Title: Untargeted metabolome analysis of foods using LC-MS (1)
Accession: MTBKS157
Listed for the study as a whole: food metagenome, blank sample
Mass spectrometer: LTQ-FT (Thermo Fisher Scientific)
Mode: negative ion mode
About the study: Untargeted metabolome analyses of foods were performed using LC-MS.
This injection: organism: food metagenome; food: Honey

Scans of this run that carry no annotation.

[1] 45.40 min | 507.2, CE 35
| m/z | rel. int. |
|---|---|
| 489.3 | 33 |
| 447.3 | 8 |
| 417.1 | 18 |
| 387.3 | 4 |
| 345.1 | 100 |
| 327.1 | 21 |
| 309.1 | 12 |
| 285.1 | 91 |
| 267.2 | 23 |
| 183.0 | 10 |
| 161.0 | 8 |

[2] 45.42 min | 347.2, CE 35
| m/z | rel. int. |
|---|---|
| 329.2 | 100 |
| 303.3 | 47 |
| 285.3 | 13 |
| 257.1 | 18 |
| 256.2 | 14 |
| 255.2 | 9 |
| 211.2 | 7 |
| 185.2 | 8 |
| 161.0 | 49 |
| 159.0 | 13 |
| 143.1 | 16 |
| 128.9 | 8 |
| 113.0 | 26 |
| 100.9 | 22 |

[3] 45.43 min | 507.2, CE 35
| m/z | rel. int. |
|---|---|
| 489.3 | 46 |
| 447.2 | 10 |
| 417.2 | 16 |
| 387.3 | 5 |
| 345.2 | 100 |
| 327.1 | 27 |
| 309.3 | 22 |
| 285.1 | 82 |
| 267.1 | 31 |
| 183.0 | 12 |
| 160.9 | 9 |

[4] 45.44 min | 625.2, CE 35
| m/z | rel. int. |
|---|---|
| 607.2 | 86 |
| 579.5 | 25 |
| 553.4 | 34 |
| 537.4 | 17 |
| 529.4 | 15 |
| 464.1 | 31 |
| 463.3 | 43 |
| 462.0 | 64 |
| 445.5 | 16 |
| 427.2 | 17 |
| 384.9 | 15 |
| 356.3 | 21 |
| 301.1 | 100 |
| 287.2 | 26 |

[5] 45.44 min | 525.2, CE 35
| m/z | rel. int. |
|---|---|
| 516.0 | 13 |
| 507.3 | 22 |
| 495.1 | 9 |
| 481.4 | 12 |
| 465.2 | 21 |
| 435.1 | 46 |
| 405.2 | 56 |
| 363.2 | 100 |
| 345.2 | 31 |
| 344.6 | 18 |
| 327.3 | 10 |
| 303.2 | 11 |
| 273.0 | 9 |
| 201.1 | 54 |

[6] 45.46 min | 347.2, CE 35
| m/z | rel. int. |
|---|---|
| 329.2 | 100 |
| 303.2 | 54 |
| 287.3 | 6 |
| 285.1 | 17 |
| 257.1 | 7 |
| 256.1 | 8 |
| 163.2 | 6 |
| 161.1 | 70 |
| 158.9 | 17 |
| 142.9 | 14 |
| 129.0 | 7 |
| 125.1 | 5 |
| 112.9 | 31 |
| 100.8 | 33 |

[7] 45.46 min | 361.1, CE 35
| m/z | rel. int. |
|---|---|
| 343.2 | 11 |
| 301.1 | 15 |
| 271.0 | 38 |
| 223.2 | 6 |
| 199.1 | 100 |
| 161.1 | 4 |
| 155.1 | 5 |
| 129.0 | 4 |

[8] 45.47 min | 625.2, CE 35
| m/z | rel. int. |
|---|---|
| 607.3 | 44 |
| 606.2 | 11 |
| 595.1 | 18 |
| 580.9 | 52 |
| 464.3 | 24 |
| 463.3 | 60 |
| 462.1 | 17 |
| 445.3 | 24 |
| 385.1 | 19 |
| 351.9 | 13 |
| 341.3 | 12 |
| 301.1 | 100 |
| 265.4 | 11 |
| 195.1 | 11 |

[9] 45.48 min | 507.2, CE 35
| m/z | rel. int. |
|---|---|
| 489.2 | 48 |
| 447.2 | 14 |
| 417.3 | 18 |
| 387.4 | 5 |
| 385.2 | 5 |
| 345.2 | 100 |
| 327.3 | 27 |
| 309.3 | 11 |
| 285.1 | 66 |
| 267.2 | 14 |
| 183.1 | 15 |
| 161.1 | 5 |

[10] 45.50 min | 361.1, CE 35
| m/z | rel. int. |
|---|---|
| 303.1 | 15 |
| 273.0 | 11 |
| 201.1 | 100 |
| 200.2 | 5 |
| 199.2 | 4 |
| 160.9 | 5 |

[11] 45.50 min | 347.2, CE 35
| m/z | rel. int. |
|---|---|
| 329.2 | 100 |
| 311.3 | 4 |
| 303.1 | 46 |
| 285.2 | 12 |
| 245.0 | 6 |
| 211.2 | 4 |
| 185.1 | 6 |
| 163.0 | 7 |
| 161.1 | 85 |
| 158.9 | 20 |
| 142.9 | 8 |
| 129.1 | 4 |
| 113.0 | 35 |
| 100.8 | 37 |

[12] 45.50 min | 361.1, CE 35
| m/z | rel. int. |
|---|---|
| 343.2 | 10 |
| 301.1 | 15 |
| 271.0 | 34 |
| 241.2 | 5 |
| 223.2 | 5 |
| 200.2 | 10 |
| 199.1 | 100 |
| 160.9 | 5 |

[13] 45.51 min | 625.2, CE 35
| m/z | rel. int. |
|---|---|
| 608.2 | 9 |
| 607.3 | 36 |
| 606.4 | 22 |
| 581.2 | 20 |
| 580.0 | 18 |
| 546.8 | 20 |
| 496.3 | 9 |
| 463.2 | 66 |
| 462.4 | 24 |
| 445.3 | 52 |
| 440.4 | 9 |
| 438.4 | 15 |
| 301.1 | 100 |
| 283.2 | 9 |

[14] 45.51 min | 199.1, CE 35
| m/z | rel. int. |
|---|---|
| 181.0 | 12 |
| 155.1 | 100 |
| 137.0 | 19 |

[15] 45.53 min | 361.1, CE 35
| m/z | rel. int. |
|---|---|
| 303.1 | 21 |
| 273.0 | 12 |
| 201.2 | 100 |
| 200.3 | 5 |

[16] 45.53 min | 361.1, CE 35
| m/z | rel. int. |
|---|---|
| 343.1 | 12 |
| 331.1 | 4 |
| 301.1 | 16 |
| 271.0 | 36 |
| 241.1 | 5 |
| 223.1 | 5 |
| 199.1 | 100 |
| 161.0 | 5 |

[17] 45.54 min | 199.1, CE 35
| m/z | rel. int. |
|---|---|
| 181.0 | 13 |
| 155.1 | 100 |
| 137.0 | 20 |

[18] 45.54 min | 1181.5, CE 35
| m/z | rel. int. |
|---|---|
| 1163.4 | 100 |
| 1138.2 | 90 |
| 1001.3 | 47 |
| 931.1 | 92 |
| 819.0 | 49 |
| 747.6 | 49 |
| 714.2 | 21 |
| 666.0 | 62 |
| 628.4 | 31 |

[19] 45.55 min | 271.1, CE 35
| m/z | rel. int. |
|---|---|
| 255.8 | 7 |
| 253.2 | 100 |
| 243.1 | 22 |
| 241.0 | 18 |
| 234.9 | 11 |
| 229.0 | 10 |
| 227.0 | 44 |
| 225.0 | 10 |
| 213.2 | 9 |
| 209.3 | 12 |
| 199.1 | 58 |
| 193.0 | 6 |
| 191.2 | 6 |
| 151.0 | 12 |

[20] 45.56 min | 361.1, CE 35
| m/z | rel. int. |
|---|---|
| 303.1 | 32 |
| 273.0 | 15 |
| 201.0 | 100 |

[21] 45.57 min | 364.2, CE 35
| m/z | rel. int. |
|---|---|
| 346.2 | 12 |
| 345.2 | 8 |
| 304.2 | 46 |
| 303.2 | 17 |
| 274.0 | 22 |
| 273.1 | 10 |
| 272.4 | 5 |
| 244.1 | 11 |
| 243.0 | 11 |
| 202.1 | 100 |
| 201.1 | 94 |

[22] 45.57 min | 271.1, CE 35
| m/z | rel. int. |
|---|---|
| 253.1 | 100 |
| 243.1 | 13 |
| 240.2 | 6 |
| 235.1 | 24 |
| 229.0 | 6 |
| 227.1 | 34 |
| 225.3 | 15 |
| 217.1 | 6 |
| 213.2 | 8 |
| 211.0 | 6 |
| 209.2 | 35 |
| 199.0 | 49 |
| 181.1 | 9 |
| 151.0 | 31 |

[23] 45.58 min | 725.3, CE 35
| m/z | rel. int. |
|---|---|
| 708.3 | 22 |
| 695.3 | 40 |
| 680.2 | 70 |
| 649.4 | 44 |
| 638.5 | 21 |
| 612.6 | 61 |
| 611.7 | 46 |
| 564.3 | 60 |
| 563.3 | 57 |
| 546.4 | 23 |
| 502.4 | 100 |
| 454.9 | 42 |
| 401.4 | 26 |
| 391.3 | 26 |

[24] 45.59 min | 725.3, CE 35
| m/z | rel. int. |
|---|---|
| 709.6 | 54 |
| 708.8 | 43 |
| 699.4 | 37 |
| 697.0 | 24 |
| 692.0 | 32 |
| 683.3 | 27 |
| 667.2 | 29 |
| 637.3 | 36 |
| 607.2 | 25 |
| 565.2 | 39 |
| 546.9 | 33 |
| 425.2 | 27 |
| 385.2 | 100 |
| 326.2 | 27 |

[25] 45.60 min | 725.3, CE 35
| m/z | rel. int. |
|---|---|
| 710.3 | 22 |
| 707.2 | 66 |
| 703.4 | 33 |
| 683.5 | 23 |
| 668.3 | 22 |
| 635.3 | 28 |
| 563.4 | 100 |
| 562.5 | 40 |
| 546.5 | 38 |
| 544.4 | 21 |
| 533.4 | 27 |
| 527.3 | 31 |
| 411.2 | 34 |
| 293.0 | 53 |

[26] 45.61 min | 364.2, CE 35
| m/z | rel. int. |
|---|---|
| 346.2 | 14 |
| 345.2 | 7 |
| 304.2 | 49 |
| 303.1 | 14 |
| 274.0 | 30 |
| 273.0 | 13 |
| 244.2 | 6 |
| 202.1 | 100 |
| 201.0 | 83 |
| 161.0 | 5 |

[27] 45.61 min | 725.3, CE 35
| m/z | rel. int. |
|---|---|
| 709.3 | 35 |
| 708.5 | 14 |
| 683.5 | 68 |
| 645.8 | 22 |
| 637.1 | 53 |
| 625.2 | 25 |
| 588.4 | 15 |
| 556.9 | 17 |
| 555.8 | 30 |
| 548.2 | 18 |
| 529.2 | 24 |
| 385.2 | 100 |
| 341.2 | 17 |
| 282.9 | 16 |

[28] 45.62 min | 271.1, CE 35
| m/z | rel. int. |
|---|---|
| 253.1 | 100 |
| 243.2 | 9 |
| 235.0 | 20 |
| 229.3 | 7 |
| 227.1 | 70 |
| 215.0 | 6 |
| 210.9 | 5 |
| 209.3 | 14 |
| 208.7 | 5 |
| 199.1 | 42 |
| 191.2 | 8 |
| 153.2 | 7 |
| 151.1 | 10 |
| 143.1 | 6 |

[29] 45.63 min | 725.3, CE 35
| m/z | rel. int. |
|---|---|
| 708.4 | 100 |
| 707.3 | 77 |
| 681.6 | 88 |
| 666.3 | 40 |
| 595.3 | 52 |
| 578.0 | 29 |
| 563.8 | 75 |
| 548.0 | 26 |
| 546.5 | 35 |
| 502.3 | 29 |
| 421.5 | 28 |
| 401.5 | 73 |
| 387.3 | 31 |
| 307.0 | 34 |

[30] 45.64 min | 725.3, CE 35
| m/z | rel. int. |
|---|---|
| 707.2 | 56 |
| 694.7 | 34 |
| 681.4 | 100 |
| 678.4 | 33 |
| 664.3 | 82 |
| 662.8 | 36 |
| 644.0 | 69 |
| 635.4 | 84 |
| 593.1 | 28 |
| 563.2 | 75 |
| 548.5 | 32 |
| 545.3 | 48 |
| 544.4 | 28 |
| 502.1 | 60 |

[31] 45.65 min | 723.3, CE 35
| m/z | rel. int. |
|---|---|
| 705.1 | 81 |
| 691.5 | 29 |
| 679.5 | 56 |
| 672.8 | 28 |
| 633.3 | 55 |
| 623.0 | 33 |
| 576.3 | 36 |
| 561.5 | 37 |
| 560.4 | 29 |
| 543.3 | 100 |
| 499.5 | 40 |
| 486.1 | 45 |
| 415.5 | 32 |
| 399.3 | 40 |

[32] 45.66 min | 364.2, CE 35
| m/z | rel. int. |
|---|---|
| 346.3 | 7 |
| 304.2 | 45 |
| 303.2 | 14 |
| 274.0 | 22 |
| 273.1 | 14 |
| 244.0 | 7 |
| 202.2 | 100 |
| 201.1 | 90 |

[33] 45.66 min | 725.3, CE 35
| m/z | rel. int. |
|---|---|
| 710.2 | 32 |
| 709.2 | 45 |
| 683.3 | 82 |
| 681.7 | 19 |
| 666.9 | 21 |
| 646.4 | 29 |
| 637.3 | 19 |
| 636.4 | 46 |
| 619.5 | 25 |
| 565.3 | 22 |
| 535.2 | 53 |
| 504.0 | 44 |
| 459.8 | 18 |
| 385.2 | 100 |

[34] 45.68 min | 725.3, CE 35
| m/z | rel. int. |
|---|---|
| 707.1 | 100 |
| 706.5 | 70 |
| 683.4 | 34 |
| 681.2 | 60 |
| 663.1 | 24 |
| 645.1 | 36 |
| 636.5 | 30 |
| 605.3 | 24 |
| 588.2 | 36 |
| 561.9 | 36 |
| 544.2 | 39 |
| 504.3 | 26 |
| 452.7 | 30 |
| 400.1 | 29 |

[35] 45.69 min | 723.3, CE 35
| m/z | rel. int. |
|---|---|
| 706.3 | 94 |
| 705.4 | 100 |
| 701.5 | 36 |
| 679.2 | 48 |
| 678.5 | 36 |
| 655.9 | 73 |
| 633.1 | 60 |
| 575.3 | 65 |
| 562.6 | 32 |
| 561.3 | 30 |
| 545.5 | 61 |
| 516.2 | 61 |
| 378.4 | 29 |
| 299.4 | 33 |

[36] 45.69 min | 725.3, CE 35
| m/z | rel. int. |
|---|---|
| 708.4 | 47 |
| 707.4 | 100 |
| 686.1 | 57 |
| 677.2 | 32 |
| 671.5 | 28 |
| 601.0 | 44 |
| 571.0 | 64 |
| 564.0 | 28 |
| 545.4 | 32 |
| 509.5 | 33 |
| 505.6 | 47 |
| 502.3 | 64 |
| 449.6 | 34 |
| 434.2 | 36 |

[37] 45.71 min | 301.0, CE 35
| m/z | rel. int. |
|---|---|
| 301.0 | 39 |
| 284.1 | 15 |
| 283.3 | 14 |
| 273.2 | 4 |
| 258.1 | 10 |
| 257.0 | 100 |
| 254.9 | 9 |
| 241.0 | 7 |
| 239.0 | 5 |
| 229.0 | 38 |
| 213.1 | 6 |
| 201.1 | 5 |
| 199.1 | 30 |
| 185.0 | 26 |

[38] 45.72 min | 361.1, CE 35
| m/z | rel. int. |
|---|---|
| 343.2 | 6 |
| 301.1 | 9 |
| 271.0 | 35 |
| 241.2 | 5 |
| 199.1 | 100 |
| 155.1 | 5 |

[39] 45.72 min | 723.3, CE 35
| m/z | rel. int. |
|---|---|
| 705.8 | 50 |
| 705.2 | 100 |
| 679.5 | 92 |
| 667.5 | 40 |
| 663.2 | 47 |
| 654.7 | 61 |
| 641.6 | 60 |
| 633.4 | 87 |
| 561.3 | 36 |
| 543.4 | 60 |
| 488.5 | 28 |
| 393.2 | 36 |
| 338.0 | 25 |
| 305.3 | 25 |

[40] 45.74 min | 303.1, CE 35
| m/z | rel. int. |
|---|---|
| 243.2 | 14 |
| 201.1 | 100 |

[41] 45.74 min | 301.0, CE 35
| m/z | rel. int. |
|---|---|
| 301.2 | 35 |
| 284.0 | 19 |
| 283.1 | 14 |
| 273.1 | 5 |
| 258.1 | 11 |
| 257.0 | 100 |
| 230.1 | 5 |
| 229.1 | 42 |
| 201.1 | 9 |
| 199.1 | 9 |
| 185.0 | 22 |

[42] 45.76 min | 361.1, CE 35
| m/z | rel. int. |
|---|---|
| 343.1 | 6 |
| 301.1 | 10 |
| 271.0 | 35 |
| 241.1 | 5 |
| 199.0 | 100 |
| 155.1 | 5 |

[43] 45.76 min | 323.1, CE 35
| m/z | rel. int. |
|---|---|
| 305.2 | 42 |
| 293.2 | 6 |
| 277.1 | 8 |
| 263.1 | 6 |
| 235.0 | 8 |
| 233.1 | 75 |
| 221.0 | 16 |
| 203.1 | 8 |
| 179.0 | 18 |
| 160.9 | 100 |
| 143.0 | 22 |
| 124.9 | 6 |
| 113.0 | 27 |
| 100.9 | 20 |

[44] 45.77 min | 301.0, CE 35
| m/z | rel. int. |
|---|---|
| 301.1 | 38 |
| 286.2 | 5 |
| 284.1 | 21 |
| 283.2 | 10 |
| 258.1 | 17 |
| 257.1 | 100 |
| 256.2 | 9 |
| 245.0 | 6 |
| 239.1 | 6 |
| 230.1 | 5 |
| 229.1 | 40 |
| 200.9 | 15 |
| 199.0 | 25 |
| 185.0 | 20 |

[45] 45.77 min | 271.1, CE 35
| m/z | rel. int. |
|---|---|
| 255.2 | 17 |
| 243.1 | 100 |
| 225.1 | 6 |
| 213.2 | 6 |
| 137.0 | 6 |

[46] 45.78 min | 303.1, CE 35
| m/z | rel. int. |
|---|---|
| 285.1 | 4 |
| 243.1 | 12 |
| 201.1 | 100 |

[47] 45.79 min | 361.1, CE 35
| m/z | rel. int. |
|---|---|
| 343.2 | 6 |
| 301.2 | 11 |
| 271.0 | 40 |
| 241.1 | 5 |
| 199.0 | 100 |
| 155.1 | 5 |

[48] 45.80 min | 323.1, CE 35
| m/z | rel. int. |
|---|---|
| 305.1 | 46 |
| 293.1 | 8 |
| 277.1 | 12 |
| 235.0 | 6 |
| 233.1 | 90 |
| 221.1 | 19 |
| 203.0 | 12 |
| 179.0 | 15 |
| 160.9 | 100 |
| 142.9 | 23 |
| 131.0 | 8 |
| 125.0 | 6 |
| 113.0 | 25 |
| 100.9 | 19 |

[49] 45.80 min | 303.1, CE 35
| m/z | rel. int. |
|---|---|
| 285.2 | 5 |
| 243.1 | 13 |
| 201.1 | 100 |

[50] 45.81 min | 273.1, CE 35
| m/z | rel. int. |
|---|---|
| 255.0 | 16 |
| 243.1 | 100 |
| 225.1 | 4 |
| 213.0 | 7 |
| 137.0 | 6 |

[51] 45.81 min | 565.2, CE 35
| m/z | rel. int. |
|---|---|
| 547.2 | 18 |
| 543.9 | 34 |
| 537.1 | 16 |
| 519.7 | 13 |
| 518.9 | 100 |
| 505.3 | 31 |
| 504.3 | 13 |
| 493.7 | 13 |
| 473.1 | 28 |
| 471.4 | 24 |
| 459.0 | 13 |
| 403.2 | 35 |
| 385.3 | 87 |
| 323.0 | 19 |

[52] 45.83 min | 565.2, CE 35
| m/z | rel. int. |
|---|---|
| 547.3 | 69 |
| 545.0 | 30 |
| 521.3 | 46 |
| 519.7 | 32 |
| 518.9 | 83 |
| 461.1 | 28 |
| 459.0 | 27 |
| 433.5 | 24 |
| 403.3 | 25 |
| 387.2 | 51 |
| 385.3 | 100 |
| 323.0 | 73 |
| 289.3 | 51 |
| 179.0 | 22 |

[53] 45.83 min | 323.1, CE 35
| m/z | rel. int. |
|---|---|
| 305.2 | 33 |
| 279.1 | 7 |
| 277.1 | 12 |
| 275.1 | 6 |
| 235.1 | 8 |
| 233.0 | 68 |
| 221.1 | 13 |
| 203.1 | 11 |
| 179.0 | 14 |
| 167.1 | 6 |
| 161.0 | 100 |
| 143.0 | 28 |
| 113.0 | 24 |
| 100.9 | 19 |

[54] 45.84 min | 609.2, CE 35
| m/z | rel. int. |
|---|---|
| 301.1 | 100 |

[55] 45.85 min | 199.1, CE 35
| m/z | rel. int. |
|---|---|
| 181.1 | 13 |
| 155.0 | 100 |
| 137.0 | 19 |

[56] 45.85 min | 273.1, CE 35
| m/z | rel. int. |
|---|---|
| 255.2 | 14 |
| 243.1 | 100 |
| 225.2 | 7 |
| 213.2 | 7 |
| 137.0 | 5 |

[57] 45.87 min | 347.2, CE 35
| m/z | rel. int. |
|---|---|
| 329.3 | 51 |
| 328.7 | 6 |
| 303.2 | 100 |
| 287.3 | 5 |
| 257.2 | 4 |
| 160.9 | 8 |
| 142.9 | 5 |
| 112.9 | 11 |
| 100.9 | 28 |

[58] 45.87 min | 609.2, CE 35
| m/z | rel. int. |
|---|---|
| 301.1 | 100 |

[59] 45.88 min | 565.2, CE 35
| m/z | rel. int. |
|---|---|
| 555.1 | 14 |
| 548.5 | 12 |
| 521.1 | 38 |
| 519.0 | 100 |
| 501.0 | 18 |
| 459.0 | 15 |
| 420.9 | 13 |
| 411.2 | 27 |
| 403.1 | 25 |
| 387.3 | 34 |
| 385.3 | 93 |
| 345.6 | 12 |
| 327.3 | 15 |
| 179.0 | 19 |

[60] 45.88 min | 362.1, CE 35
| m/z | rel. int. |
|---|---|
| 343.2 | 7 |
| 331.0 | 4 |
| 302.2 | 7 |
| 301.1 | 13 |
| 272.1 | 13 |
| 271.0 | 40 |
| 241.1 | 6 |
| 200.1 | 41 |
| 199.0 | 100 |

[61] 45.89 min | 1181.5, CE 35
| m/z | rel. int. |
|---|---|
| 1162.2 | 51 |
| 1145.6 | 39 |
| 1137.4 | 100 |
| 1101.7 | 52 |
| 1099.9 | 32 |
| 1093.9 | 31 |
| 1019.5 | 25 |
| 1017.4 | 69 |
| 1003.5 | 20 |
| 987.6 | 20 |
| 948.5 | 63 |
| 846.5 | 51 |
| 537.2 | 85 |
| 511.4 | 35 |

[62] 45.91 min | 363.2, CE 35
| m/z | rel. int. |
|---|---|
| 303.2 | 24 |
| 273.0 | 11 |
| 201.2 | 100 |

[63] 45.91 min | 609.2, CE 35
| m/z | rel. int. |
|---|---|
| 301.1 | 100 |

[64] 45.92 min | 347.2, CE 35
| m/z | rel. int. |
|---|---|
| 329.2 | 48 |
| 303.2 | 100 |
| 285.1 | 5 |
| 257.1 | 7 |
| 185.2 | 6 |
| 161.0 | 6 |
| 142.9 | 6 |
| 119.0 | 5 |
| 113.0 | 14 |
| 100.9 | 20 |

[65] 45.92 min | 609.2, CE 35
| m/z | rel. int. |
|---|---|
| 302.2 | 23 |
| 301.1 | 100 |

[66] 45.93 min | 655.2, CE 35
| m/z | rel. int. |
|---|---|
| 637.5 | 100 |
| 635.4 | 15 |
| 595.4 | 21 |
| 579.3 | 20 |
| 574.2 | 19 |
| 493.4 | 63 |
| 492.4 | 14 |
| 491.1 | 29 |
| 475.4 | 79 |
| 474.4 | 16 |
| 433.6 | 17 |
| 331.5 | 16 |
| 328.1 | 14 |
| 310.3 | 15 |

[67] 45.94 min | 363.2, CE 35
| m/z | rel. int. |
|---|---|
| 303.2 | 23 |
| 273.0 | 11 |
| 201.1 | 100 |

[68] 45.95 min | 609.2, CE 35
| m/z | rel. int. |
|---|---|
| 302.1 | 17 |
| 301.1 | 100 |

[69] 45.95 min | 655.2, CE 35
| m/z | rel. int. |
|---|---|
| 637.4 | 100 |
| 565.3 | 23 |
| 557.4 | 15 |
| 519.2 | 26 |
| 507.3 | 14 |
| 493.6 | 19 |
| 462.3 | 16 |
| 448.0 | 22 |
| 433.4 | 17 |
| 419.3 | 16 |
| 405.3 | 21 |
| 387.3 | 38 |
| 293.5 | 37 |
| 288.8 | 25 |

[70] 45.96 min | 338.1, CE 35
| m/z | rel. int. |
|---|---|
| 294.2 | 100 |

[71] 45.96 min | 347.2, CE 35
| m/z | rel. int. |
|---|---|
| 329.3 | 100 |
| 328.2 | 5 |
| 311.1 | 9 |
| 303.3 | 98 |
| 301.2 | 9 |
| 287.1 | 12 |
| 285.2 | 9 |
| 257.0 | 7 |
| 245.1 | 5 |
| 185.0 | 9 |
| 160.8 | 9 |
| 142.9 | 12 |
| 112.8 | 9 |
| 100.9 | 22 |

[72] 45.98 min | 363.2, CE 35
| m/z | rel. int. |
|---|---|
| 303.1 | 22 |
| 273.0 | 11 |
| 201.1 | 100 |

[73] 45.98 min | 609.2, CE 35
| m/z | rel. int. |
|---|---|
| 302.1 | 18 |
| 301.1 | 100 |

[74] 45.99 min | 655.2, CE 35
| m/z | rel. int. |
|---|---|
| 637.5 | 77 |
| 636.7 | 62 |
| 611.4 | 13 |
| 565.3 | 22 |
| 556.9 | 23 |
| 542.5 | 16 |
| 523.5 | 23 |
| 493.5 | 60 |
| 492.2 | 17 |
| 475.4 | 100 |
| 474.6 | 25 |
| 463.3 | 11 |
| 445.7 | 19 |
| 390.2 | 14 |

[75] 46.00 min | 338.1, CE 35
| m/z | rel. int. |
|---|---|
| 294.2 | 100 |

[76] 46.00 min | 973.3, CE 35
| m/z | rel. int. |
|---|---|
| 955.2 | 100 |
| 889.6 | 34 |
| 882.6 | 42 |
| 850.9 | 36 |
| 836.5 | 28 |
| 830.1 | 27 |
| 811.5 | 41 |
| 793.3 | 81 |
| 776.0 | 23 |
| 702.5 | 27 |
| 649.4 | 31 |
| 640.5 | 42 |
| 591.2 | 43 |
| 469.5 | 24 |

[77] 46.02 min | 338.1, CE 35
| m/z | rel. int. |
|---|---|
| 294.1 | 100 |

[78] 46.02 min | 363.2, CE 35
| m/z | rel. int. |
|---|---|
| 346.2 | 5 |
| 304.2 | 30 |
| 303.1 | 10 |
| 274.1 | 18 |
| 273.0 | 15 |
| 202.2 | 100 |
| 201.1 | 84 |
| 161.0 | 5 |

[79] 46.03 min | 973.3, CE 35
| m/z | rel. int. |
|---|---|
| 973.7 | 61 |
| 957.9 | 41 |
| 954.4 | 69 |
| 926.1 | 87 |
| 885.2 | 74 |
| 882.4 | 97 |
| 859.4 | 100 |
| 810.9 | 60 |
| 765.8 | 35 |
| 737.3 | 87 |
| 731.3 | 53 |
| 720.7 | 91 |
| 639.4 | 77 |
| 513.3 | 84 |

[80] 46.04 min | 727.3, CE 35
| m/z | rel. int. |
|---|---|
| 709.5 | 82 |
| 690.7 | 34 |
| 684.2 | 46 |
| 683.3 | 39 |
| 681.0 | 32 |
| 645.9 | 73 |
| 631.4 | 30 |
| 607.3 | 44 |
| 565.3 | 100 |
| 563.5 | 59 |
| 547.2 | 31 |
| 536.2 | 54 |
| 387.4 | 33 |
| 363.0 | 29 |

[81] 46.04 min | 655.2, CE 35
| m/z | rel. int. |
|---|---|
| 638.4 | 20 |
| 637.5 | 75 |
| 625.4 | 11 |
| 612.2 | 21 |
| 596.1 | 38 |
| 572.1 | 15 |
| 565.5 | 19 |
| 554.0 | 19 |
| 494.3 | 17 |
| 493.5 | 76 |
| 476.4 | 33 |
| 475.5 | 100 |
| 474.2 | 14 |
| 449.8 | 13 |

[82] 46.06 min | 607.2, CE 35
| m/z | rel. int. |
|---|---|
| 299.1 | 100 |
| 284.0 | 28 |

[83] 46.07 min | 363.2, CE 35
| m/z | rel. int. |
|---|---|
| 346.1 | 5 |
| 304.1 | 33 |
| 303.1 | 17 |
| 274.0 | 13 |
| 272.9 | 12 |
| 244.1 | 4 |
| 202.1 | 100 |
| 201.1 | 81 |

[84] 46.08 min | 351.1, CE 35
| m/z | rel. int. |
|---|---|
| 332.8 | 6 |
| 321.1 | 18 |
| 307.2 | 12 |
| 305.1 | 54 |
| 289.1 | 30 |
| 277.2 | 20 |
| 245.1 | 100 |
| 233.1 | 5 |
| 227.2 | 17 |
| 221.2 | 4 |
| 215.2 | 44 |
| 177.1 | 14 |
| 128.9 | 23 |

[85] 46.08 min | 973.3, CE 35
| m/z | rel. int. |
|---|---|
| 929.4 | 25 |
| 928.6 | 100 |
| 913.8 | 26 |
| 885.2 | 21 |
| 823.4 | 19 |
| 813.5 | 22 |
| 810.4 | 19 |
| 793.4 | 35 |
| 792.7 | 25 |
| 787.3 | 33 |
| 698.8 | 17 |
| 665.2 | 19 |
| 467.6 | 16 |
| 341.8 | 13 |

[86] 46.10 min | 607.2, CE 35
| m/z | rel. int. |
|---|---|
| 299.1 | 100 |
| 284.1 | 29 |

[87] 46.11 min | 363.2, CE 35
| m/z | rel. int. |
|---|---|
| 346.3 | 5 |
| 304.2 | 31 |
| 303.1 | 9 |
| 274.0 | 16 |
| 272.8 | 8 |
| 243.1 | 5 |
| 202.1 | 100 |
| 201.1 | 90 |

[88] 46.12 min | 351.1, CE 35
| m/z | rel. int. |
|---|---|
| 333.0 | 5 |
| 321.1 | 14 |
| 307.2 | 14 |
| 305.1 | 42 |
| 289.1 | 36 |
| 277.2 | 25 |
| 245.1 | 100 |
| 233.2 | 5 |
| 227.1 | 18 |
| 215.1 | 48 |
| 177.0 | 13 |
| 129.0 | 19 |

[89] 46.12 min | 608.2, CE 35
| m/z | rel. int. |
|---|---|
| 300.1 | 19 |
| 299.1 | 100 |
| 285.1 | 6 |
| 284.1 | 29 |

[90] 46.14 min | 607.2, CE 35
| m/z | rel. int. |
|---|---|
| 299.1 | 100 |
| 284.1 | 30 |

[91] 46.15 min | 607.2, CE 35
| m/z | rel. int. |
|---|---|
| 300.1 | 16 |
| 299.1 | 100 |
| 285.2 | 4 |
| 284.1 | 29 |
